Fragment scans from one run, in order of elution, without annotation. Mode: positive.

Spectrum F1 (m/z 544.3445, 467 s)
Ion m/z = 528.539,527.440,526.415,509.480,489.430,488.509,487.399,486.400,485.420,477.342,475.334,461.352,459.338,443.318
Abund = 5,100,7,10,20,20,7,7,10,14,6,10,5,6

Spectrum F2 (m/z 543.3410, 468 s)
Ion m/z = 534.898,525.442,524.451,507.550,488.016,487.325,486.345,485.273,479.211,475.291,468.475,439.407,431.328,257.305
Abund = 6,40,4,5,4,58,100,10,3,7,4,5,4,6

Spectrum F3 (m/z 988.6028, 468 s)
Ion m/z = 971.735,970.879,970.143,952.639,919.571,917.293,902.753,899.625,862.562,746.473,693.280,614.370,582.520,503.735
Abund = 57,100,39,18,14,11,18,12,9,12,10,10,10,15

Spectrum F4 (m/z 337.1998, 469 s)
Ion m/z = 319.290,301.208,229.132,217.051,201.125,189.069,171.020,152.993,149.036,133.026,127.070,125.080,111.119,99.130
Abund = 17,5,3,5,3,100,58,14,72,100,2,3,5,4

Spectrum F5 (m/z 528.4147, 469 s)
Ion m/z = 510.429,484.437,480.517,360.244,359.262,358.259,283.168,282.146,281.171,197.108,196.103,195.078,167.163,149.116
Abund = 13,7,10,12,17,9,52,100,73,20,55,62,6,6

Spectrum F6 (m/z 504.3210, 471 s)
Ion m/z = 495.600,487.331,486.342,476.493,469.502,458.426,451.527,448.270,436.353,430.374,423.204,418.388,402.307,290.262
Abund = 6,100,78,6,20,5,5,8,8,21,5,5,5,5

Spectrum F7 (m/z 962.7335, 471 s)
Ion m/z = 962.737,945.790,944.665,927.578,926.647,894.623,541.339,465.252,407.310,347.314,291.146,289.252,233.095,231.087
Abund = 27,100,60,6,5,10,5,6,7,10,10,13,10,25

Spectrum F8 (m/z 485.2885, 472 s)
Ion m/z = 467.233,351.171,335.142,333.136,315.154,303.143,285.113,279.129,187.101,169.020,151.063,147.068,139.029,133.029
Abund = 8,45,12,21,5,7,5,5,9,18,6,10,4,100

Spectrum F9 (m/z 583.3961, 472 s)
Ion m/z = 565.433,564.499,523.275,515.385,514.439,513.368,497.358,459.311,447.326,441.256,431.294,375.224,363.247,307.150
Abund = 56,10,14,100,13,8,25,22,9,9,10,10,15,15

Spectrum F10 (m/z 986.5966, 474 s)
Ion m/z = 969.681,968.797,968.118,958.817,951.810,950.711,928.862,928.105,918.669,917.560,863.233,850.567,661.837,343.125
Abund = 45,100,27,6,14,13,6,9,12,11,6,9,6,5

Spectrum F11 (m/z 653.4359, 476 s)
Ion m/z = 636.341,635.333,625.347,617.622,597.305,595.438,585.366,577.430,569.294,567.422,551.429,529.452,506.334,397.233
Abund = 8,100,23,10,11,67,27,7,7,9,7,7,28,30

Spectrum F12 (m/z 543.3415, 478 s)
Ion m/z = 526.384,525.452,524.487,507.392,499.335,497.473,487.353,486.456,485.373,475.181,457.163,455.383,441.354,419.321
Abund = 9,100,30,18,6,6,24,20,8,18,8,5,6,6

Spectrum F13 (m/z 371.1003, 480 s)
Ion m/z = 355.069,339.038,315.158,299.062,285.009,281.050,268.977,266.998,247.096,149.045,147.080
Abund = 93,4,5,4,82,13,3,100,2,7,6

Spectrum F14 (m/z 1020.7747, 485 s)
Ion m/z = 1003.848,1002.734,990.809,989.698,988.911,952.714,951.557,714.522,674.670,465.293,407.271,291.253,289.151,231.248
Abund = 100,61,9,5,10,6,8,12,5,5,9,9,11,15

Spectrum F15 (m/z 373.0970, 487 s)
Ion m/z = 357.066,355.188,301.056,287.006,286.008,285.009,283.047,281.053,268.996,267.998,266.999,235.096,217.084,149.045
Abund = 46,7,4,80,12,21,16,5,100,17,24,19,8,5

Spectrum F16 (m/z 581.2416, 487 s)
Ion m/z = 581.241,525.180,513.321,469.117,457.258,393.086,389.195,373.200,337.023,309.133,295.108,291.159,239.047,147.117
Abund = 100,63,2,10,2,22,5,2,11,2,2,1,2,2

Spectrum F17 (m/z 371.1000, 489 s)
Ion m/z = 355.069,339.038,299.061,285.009,281.051,268.977,266.999,149.044
Abund = 82,5,4,77,13,4,100,7

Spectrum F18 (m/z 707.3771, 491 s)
Ion m/z = 689.567,651.370,639.318,637.453,623.418,621.387,619.398,605.355,583.330,581.357,571.299,567.282,555.375,499.232
Abund = 43,19,100,6,7,6,14,23,12,9,17,11,9,6

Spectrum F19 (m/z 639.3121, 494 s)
Ion m/z = 639.311,583.248,582.245,527.186,526.182,499.193,488.430,444.404,400.377,395.091,394.089,393.085,293.138,279.122
Abund = 13,100,20,30,14,3,4,5,3,7,7,4,7,5

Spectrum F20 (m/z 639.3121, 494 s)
Ion m/z = 621.336,611.319,583.291,582.370,581.378,571.305,569.322,555.274,527.234,513.321,499.217,492.388
Abund = 15,3,100,24,7,16,3,7,3,3,5,4

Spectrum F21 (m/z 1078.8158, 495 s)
Ion m/z = 1061.827,1060.833,1035.417,1006.779,889.690,790.760,677.657,657.634,465.157,405.458,349.307,347.233,289.107,231.121
Abund = 100,47,7,9,7,6,15,5,7,6,7,8,9,13

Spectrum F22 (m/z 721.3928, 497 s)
Ion m/z = 703.524,702.677,685.578,665.378,663.480,653.307,637.352,635.434,619.380,597.317,585.376,581.319,569.380,513.282
Abund = 59,17,5,33,5,100,20,7,39,27,16,54,7,14

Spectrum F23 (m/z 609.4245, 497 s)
Ion m/z = 591.463,590.628,573.383,552.092,551.333,549.797,541.343,533.348,496.397,483.307,465.359,245.110
Abund = 28,6,4,3,100,2,6,12,10,4,11,2

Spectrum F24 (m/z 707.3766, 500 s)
Ion m/z = 689.496,688.635,651.317,639.324,637.301,623.380,619.382,605.352,594.512,583.314,581.390,571.317,567.263,499.254
Abund = 43,8,21,100,6,8,18,20,7,15,10,20,14,7

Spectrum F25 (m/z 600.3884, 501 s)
Ion m/z = 583.451,582.495,581.596,565.436,564.731,547.545,532.409,515.373,514.699,497.355,477.353,459.337,409.299,261.133
Abund = 58,100,17,60,24,12,27,95,23,56,13,16,21,15

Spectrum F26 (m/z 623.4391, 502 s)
Ion m/z = 605.445,604.606,595.457,587.544,567.182,565.985,565.348,555.430,554.481,547.359,521.317,497.360,479.315,411.351
Abund = 28,3,2,4,4,3,100,9,3,58,2,2,6,3

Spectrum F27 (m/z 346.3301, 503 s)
Ion m/z = 329.198,328.306,327.280,314.344,310.289,298.268,290.118,289.067,278.203,276.226,247.285,122.100
Abund = 11,100,2,6,6,50,10,3,7,3,3,7

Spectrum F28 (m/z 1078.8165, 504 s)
Ion m/z = 1061.791,1060.748,1046.739,1042.636,1020.947,1009.917,965.764,722.562,523.367,465.318,405.299,349.310,289.127,231.115
Abund = 100,99,11,15,14,10,8,6,8,9,8,14,9,10

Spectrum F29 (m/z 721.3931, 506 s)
Ion m/z = 703.497,702.621,665.384,663.505,653.419,652.612,637.369,635.494,619.386,597.292,585.324,581.321,569.375,513.349
Abund = 58,9,34,7,100,14,26,7,49,27,16,59,11,20

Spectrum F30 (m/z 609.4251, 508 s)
Ion m/z = 591.474,590.506,573.542,553.405,551.439,550.732,541.443,533.359,496.414,465.332
Abund = 27,4,3,2,100,10,5,4,5,9

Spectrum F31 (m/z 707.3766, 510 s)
Ion m/z = 689.477,688.525,651.263,639.281,623.368,619.373,605.330,594.486,583.286,581.286,571.231,567.322,555.346,463.392
Abund = 52,12,22,100,8,22,25,16,14,10,19,12,10,8

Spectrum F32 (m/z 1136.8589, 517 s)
Ion m/z = 1120.011,1118.880,1105.847,1105.044,1100.979,1093.141,1068.744,1060.714,1022.660,583.713,465.302,349.333,291.242,289.268
Abund = 44,100,5,10,18,5,5,4,4,5,5,5,4,13

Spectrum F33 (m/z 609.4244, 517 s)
Ion m/z = 591.418,590.580,573.511,553.410,551.318,549.403,541.333,533.334,496.489,493.289,483.380,465.353,411.398,397.266
Abund = 37,5,6,2,100,4,5,3,3,2,3,7,2,4

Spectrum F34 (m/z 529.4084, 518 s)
Ion m/z = 512.047,511.378,493.346,473.349,472.347,455.399,437.404,399.327,381.361,363.351
Abund = 3,100,2,7,6,49,87,4,22,4

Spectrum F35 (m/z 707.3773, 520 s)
Ion m/z = 689.504,688.710,651.307,639.279,637.499,623.371,619.361,605.333,594.547,583.285,581.323,571.288,567.254,463.436
Abund = 60,17,20,100,7,8,15,25,18,15,8,32,14,10

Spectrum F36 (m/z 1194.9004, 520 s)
Ion m/z = 1177.910,1176.790,1162.782,1150.864,1136.905,1125.783,889.731,715.520,523.369,407.333,405.453,347.148,291.151,289.203
Abund = 87,100,21,14,12,15,14,15,12,19,12,19,12,20

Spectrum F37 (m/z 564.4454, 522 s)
Ion m/z = 546.342,504.497,496.303,440.251,419.814,380.925,372.186,371.180,350.686,292.148,291.121,235.097,133.100,131.073
Abund = 48,27,59,36,32,27,100,44,27,53,40,33,40,29

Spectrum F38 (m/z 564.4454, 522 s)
Ion m/z = 547.395,546.464,529.423,497.366,496.341,495.425,480.384,479.351,478.443,441.393,440.386,429.406,428.339,291.190
Abund = 43,52,42,56,100,21,8,12,8,9,10,8,12,7

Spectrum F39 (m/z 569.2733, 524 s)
Ion m/z = 551.401,550.401,533.491,513.221,501.312,500.377,499.359,483.382,481.380,445.300,433.241,365.177,359.169,293.085
Abund = 100,23,11,73,80,23,19,20,25,15,10,15,31,31

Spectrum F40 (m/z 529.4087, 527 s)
Ion m/z = 511.390,473.357,469.320,455.382,437.365,399.332,381.313,363.329
Abund = 100,2,3,49,92,4,24,3

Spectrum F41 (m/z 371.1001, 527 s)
Ion m/z = 355.069,353.165,339.037,315.159,299.062,285.009,281.050,268.977,266.998,259.096,247.096,149.044,147.080,111.080
Abund = 89,3,4,27,5,80,12,3,100,13,7,6,11,4

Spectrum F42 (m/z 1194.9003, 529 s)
Ion m/z = 1177.854,1176.843,1176.129,1159.066,1151.032,1126.744,1067.987,609.497,465.435,463.290,407.384,405.309,347.250,289.245
Abund = 57,100,9,23,8,8,12,10,10,10,10,8,9,16

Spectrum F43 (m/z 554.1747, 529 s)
Ion m/z = 362.203,361.200,344.192,343.189,342.212,332.194,331.190,304.166,303.159,286.151,285.147,277.142,274.151,221.080
Abund = 100,74,32,32,9,9,8,7,9,22,20,8,8,17

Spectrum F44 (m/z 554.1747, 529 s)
Ion m/z = 536.455,535.445,486.319,485.356,484.559,430.291,429.276,418.246,417.273,362.194,361.199,360.219,359.219,342.296
Abund = 24,15,100,89,13,29,24,19,20,10,19,7,7,6

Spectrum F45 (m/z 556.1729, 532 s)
Ion m/z = 539.416,538.464,537.463,521.528,520.610,512.466,507.454,496.425,495.435,488.387,487.383,486.414,373.104,371.116
Abund = 49,100,38,17,12,15,23,43,20,36,16,12,32,11

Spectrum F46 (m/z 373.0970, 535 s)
Ion m/z = 357.067,355.187,317.176,289.142,287.006,286.009,285.009,284.267,283.047,268.996,267.998,266.999,235.096,135.062
Abund = 100,13,7,15,68,8,14,5,8,75,16,19,19,28

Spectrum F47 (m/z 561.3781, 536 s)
Ion m/z = 543.390,542.509,493.319,487.284,251.004,176.997,144.971
Abund = 11,2,6,3,9,100,17

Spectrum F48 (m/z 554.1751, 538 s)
Ion m/z = 537.426,536.426,519.409,513.396,497.481,495.333,487.374,486.426,485.124,431.343,430.285,419.341,417.341,372.191
Abund = 100,33,17,12,20,73,81,69,13,26,13,13,12,12

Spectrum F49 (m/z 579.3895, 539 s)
Ion m/z = 561.390,560.431,543.393,511.260,509.347,493.268,477.283,455.267,443.241,427.321,425.266,387.202,369.169,357.193
Abund = 90,12,7,100,9,34,9,16,15,7,9,9,19,7

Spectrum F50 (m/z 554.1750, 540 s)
Ion m/z = 498.233,362.203,361.200,344.193,343.189,342.208,341.210,332.191,318.298,286.151,285.148,221.080,167.106,115.075
Abund = 21,100,65,25,17,9,8,9,15,15,13,8,26,14

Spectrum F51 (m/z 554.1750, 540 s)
Ion m/z = 537.420,536.501,535.515,486.337,485.400,484.516,430.373,429.384,418.251,417.313,371.089,362.235,361.196,359.277
Abund = 9,36,15,100,62,12,13,12,16,13,8,12,14,8

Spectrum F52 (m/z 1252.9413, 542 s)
Ion m/z = 1243.664,1235.972,1234.836,1220.596,1216.916,1182.722,822.597,657.678,463.426,407.185,349.247,347.238,291.219,289.183
Abund = 7,31,100,13,16,5,7,6,6,8,9,7,6,7

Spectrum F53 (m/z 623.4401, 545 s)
Ion m/z = 605.403,587.486,579.457,567.448,566.008,565.379,555.357,547.489,510.420,497.360,479.305
Abund = 33,4,2,3,3,100,6,3,4,3,5

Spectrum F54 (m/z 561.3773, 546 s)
Ion m/z = 543.418,493.346,487.416,251.078,177.029,144.977
Abund = 13,5,3,9,100,15

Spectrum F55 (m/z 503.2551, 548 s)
Ion m/z = 486.372,485.353,484.504,467.472,447.305,444.325,435.228,369.084,353.173,243.135,205.019,186.989,147.013,133.013
Abund = 4,29,8,4,4,4,5,10,3,5,4,8,5,100

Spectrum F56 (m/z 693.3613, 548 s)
Ion m/z = 675.488,674.602,657.546,637.435,635.464,625.452,624.501,623.337,607.410,605.342,569.241,567.325,557.298,499.208
Abund = 81,24,9,33,15,100,10,7,9,83,20,15,8,7

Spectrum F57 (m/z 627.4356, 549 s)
Ion m/z = 610.441,609.414,599.581,595.434,591.431,581.449,571.255,569.347,567.368,559.416,543.298,503.368,501.333
Abund = 4,63,3,2,9,2,5,100,2,6,2,3,2

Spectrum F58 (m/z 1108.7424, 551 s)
Ion m/z = 1090.826,1076.802,1072.794,1064.907,1048.707,1040.715,1039.536,1024.894,943.750,852.730,830.384,799.518,661.415,643.401
Abund = 100,8,9,7,8,8,18,12,10,9,6,16,69,25

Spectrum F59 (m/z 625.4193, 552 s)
Ion m/z = 607.384,593.535,589.426,579.416,569.273,567.388,566.447,557.423,549.349,537.354,501.331,499.263,481.435,295.240
Abund = 100,5,13,4,26,71,8,29,6,6,7,10,4,4

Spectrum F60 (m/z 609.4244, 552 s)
Ion m/z = 592.447,591.464,590.515,577.454,573.577,553.488,551.984,551.375,549.753,541.404,540.386,533.359,483.335,353.285
Abund = 3,43,10,4,4,3,3,100,3,9,3,2,4,8

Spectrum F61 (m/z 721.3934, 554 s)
Ion m/z = 703.591,702.624,665.327,663.362,653.392,652.717,637.280,635.389,619.367,597.421,585.317,581.303,569.342,513.211
Abund = 51,15,21,11,100,16,17,5,43,13,32,26,12,10

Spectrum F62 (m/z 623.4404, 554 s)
Ion m/z = 605.378,587.557,579.550,567.345,565.339,563.632,555.368,554.445,547.367,524.437,510.477,497.438,479.333,367.218
Abund = 33,3,3,3,100,3,7,3,3,3,3,4,5,3

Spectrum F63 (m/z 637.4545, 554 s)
Ion m/z = 619.518,581.273,579.409,569.392,561.427,560.211,511.331,493.368,427.301,425.352,303.155
Abund = 14,4,28,6,100,3,3,20,4,6,4

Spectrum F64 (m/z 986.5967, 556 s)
Ion m/z = 969.736,968.727,967.779,954.802,951.802,950.743,942.708,933.760,928.740,918.768,917.785,910.633,730.682,483.298
Abund = 25,100,23,10,8,17,7,5,24,7,8,6,5,35

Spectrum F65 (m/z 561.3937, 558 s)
Ion m/z = 561.401,543.462,542.485,505.348,493.358,491.300,437.318,427.201,425.310,371.271,369.212,359.219,303.135,177.025
Abund = 17,42,7,6,100,8,15,9,36,6,12,6,21,29

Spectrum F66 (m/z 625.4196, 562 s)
Ion m/z = 607.509,606.819,597.357,589.519,579.323,569.380,567.471,566.813,557.370,555.358,537.356,512.479,501.324,347.267
Abund = 100,12,6,15,11,11,44,8,17,6,6,11,7,5

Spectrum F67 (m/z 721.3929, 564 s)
Ion m/z = 703.485,702.718,685.511,665.478,663.538,653.374,652.584,637.419,619.375,597.326,585.285,581.258,569.299,513.228
Abund = 63,21,8,22,8,100,11,12,53,16,26,27,10,10

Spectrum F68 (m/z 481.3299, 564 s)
Ion m/z = 463.362,462.348,445.352,437.316,425.266,413.229,411.299,397.311,395.283,357.205,345.177,341.209,289.154,273.156
Abund = 25,3,3,2,4,100,8,3,2,21,12,3,7,10

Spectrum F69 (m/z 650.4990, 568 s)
Ion m/z = 633.506,632.518,631.623,614.522,606.609,592.561,582.449,581.428,564.545,537.493,526.370,514.352,495.484,371.352
Abund = 12,100,16,14,7,6,44,9,13,7,13,10,8,7

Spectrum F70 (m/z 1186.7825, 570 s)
Ion m/z = 1168.798,1087.773,1041.732,1019.804,920.703,906.700,898.692,874.748,793.611,775.570,700.519,648.617,555.410,394.270
Abund = 14,10,51,24,100,10,7,8,12,48,9,9,15,11

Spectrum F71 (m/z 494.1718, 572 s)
Ion m/z = 494.179,476.411,466.387,438.272,383.219,289.142,258.242,240.268,240.232,196.144,195.137,151.147,109.100,95.085
Abund = 6,6,20,4,6,6,23,8,100,4,16,5,5,4

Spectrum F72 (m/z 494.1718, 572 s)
Ion m/z = 477.438,476.395,475.437,466.444,459.443,458.537,450.477,449.475,448.540,438.239,426.342,290.113,240.297,195.153
Abund = 25,100,17,19,13,10,4,4,4,10,12,4,37,4

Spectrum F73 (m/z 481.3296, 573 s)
Ion m/z = 463.393,462.516,445.433,425.181,413.259,411.312,407.388,397.264,357.215,345.208,343.256,341.241,289.120,273.093
Abund = 33,4,3,7,100,7,5,4,17,16,2,3,10,11

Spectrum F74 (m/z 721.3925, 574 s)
Ion m/z = 703.549,702.596,685.564,665.424,663.520,653.443,652.606,637.469,619.372,608.653,597.402,585.348,581.342,513.291
Abund = 100,21,12,19,12,89,9,15,46,8,17,17,24,8

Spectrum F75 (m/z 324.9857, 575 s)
Ion m/z = 308.234,307.238,306.248,297.193,296.143,293.091,289.295,269.179,267.245,253.131,233.249,125.060,123.166,121.161
Abund = 13,100,24,16,15,8,27,20,8,9,8,8,8,9

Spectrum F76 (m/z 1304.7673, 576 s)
Ion m/z = 1287.861,1286.982,1286.231,1272.872,1268.877,1260.791,1178.030,1173.816,1173.052,1074.791,1045.750,927.629,914.592,780.556
Abund = 3,15,5,11,5,4,5,100,5,19,60,21,4,14

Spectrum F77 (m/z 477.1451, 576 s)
Ion m/z = 460.422,459.370,458.447,449.326,442.378,441.311,435.289,431.330,421.107,417.326,409.186,407.295,393.266,337.218
Abund = 4,100,17,6,18,18,7,5,21,4,8,4,10,4

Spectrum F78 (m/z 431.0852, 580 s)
Ion m/z = 413.360,360.993,360.159,359.051,343.043,342.051,341.044
Abund = 7,11,2,2,100,16,15

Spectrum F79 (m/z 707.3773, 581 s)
Ion m/z = 689.507,688.726,671.611,651.394,649.542,639.358,638.536,623.502,619.392,605.360,583.396,581.310,571.306,567.336
Abund = 40,12,6,27,6,100,9,6,54,52,18,9,10,10

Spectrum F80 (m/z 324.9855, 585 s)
Ion m/z = 307.890,307.193,297.213,296.326,293.172,289.331,283.156,279.242,267.199,255.175,254.201,241.223,213.157,95.129
Abund = 11,100,8,7,6,16,11,8,6,16,34,7,8,7

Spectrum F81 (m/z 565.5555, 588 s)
Ion m/z = 547.397,529.431,497.354,496.652,495.311,479.393,441.258,429.229,425.231,373.274,357.184,284.292,283.237,282.237
Abund = 27,5,75,6,6,6,14,9,4,4,4,63,100,51

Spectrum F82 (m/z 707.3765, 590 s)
Ion m/z = 689.553,688.515,671.562,651.310,639.365,638.638,621.389,619.378,605.353,583.366,581.343,571.365,567.378,499.192
Abund = 65,15,8,37,100,12,8,54,64,18,10,10,12,8

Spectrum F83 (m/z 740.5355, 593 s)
Ion m/z = 723.550,722.605,721.578,704.604,599.658,459.259,403.216
Abund = 3,20,8,3,3,100,7

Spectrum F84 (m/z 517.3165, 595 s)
Ion m/z = 500.476,499.413,498.402,481.461,473.424,461.309,459.249,457.301,449.302,448.288,447.408,433.389,429.355,415.265
Abund = 8,100,18,12,10,20,6,6,24,6,10,6,8,6

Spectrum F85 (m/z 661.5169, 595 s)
Ion m/z = 573.354,380.246,338.236,320.225
Abund = 2,100,3,12

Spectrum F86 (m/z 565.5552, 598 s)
Ion m/z = 548.553,547.503,546.886,497.344,495.487,479.402,441.274,429.222,425.392,373.234,357.236,284.258,283.254,282.243
Abund = 6,28,4,100,6,8,26,20,5,12,10,39,72,43

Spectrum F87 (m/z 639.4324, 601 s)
Ion m/z = 622.492,621.461,620.662,611.364,603.436,583.216,581.374,571.346,555.352,551.390,503.402,499.293,492.320,483.360
Abund = 7,100,16,22,12,22,18,35,8,19,6,7,21,12

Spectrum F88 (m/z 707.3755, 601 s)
Ion m/z = 689.500,688.552,671.512,651.316,649.535,639.395,638.515,623.454,619.343,605.382,594.481,583.246,581.396,571.409
Abund = 100,42,11,21,13,55,8,8,20,22,11,11,8,8

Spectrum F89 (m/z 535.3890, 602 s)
Ion m/z = 517.396,516.565,499.392,479.294,467.311,465.394,411.270,399.245,343.229,178.995,177.981,176.982,146.006,144.993
Abund = 100,13,9,9,63,7,12,8,6,33,69,84,6,7

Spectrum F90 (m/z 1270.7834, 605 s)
Ion m/z = 1252.843,1238.829,1236.074,1234.626,1226.982,1140.501,1139.747,1045.642,1040.698,914.656,893.648,770.791,746.534,738.656
Abund = 41,11,4,7,4,3,100,46,15,6,16,3,9,4

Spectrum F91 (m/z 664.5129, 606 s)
Ion m/z = 647.549,646.573,645.714,628.543,608.475,607.565,606.454,596.470,578.471,552.430,551.487,550.411,533.390,245.151
Abund = 14,100,17,16,47,11,7,23,7,9,65,22,10,7

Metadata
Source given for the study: soil microbial community
MS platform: LTQ Orbitrap Velos Pro
Preparation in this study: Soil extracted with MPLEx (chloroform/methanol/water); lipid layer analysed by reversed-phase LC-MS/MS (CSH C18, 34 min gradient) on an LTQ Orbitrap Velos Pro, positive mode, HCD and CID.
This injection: time: 20 min after wet-up; material: arid grassland soil; treatment: rewetting with water to 19% gravimetric water; method: LC-MS/MS positive mode, reversed-phase lipidomics
Title: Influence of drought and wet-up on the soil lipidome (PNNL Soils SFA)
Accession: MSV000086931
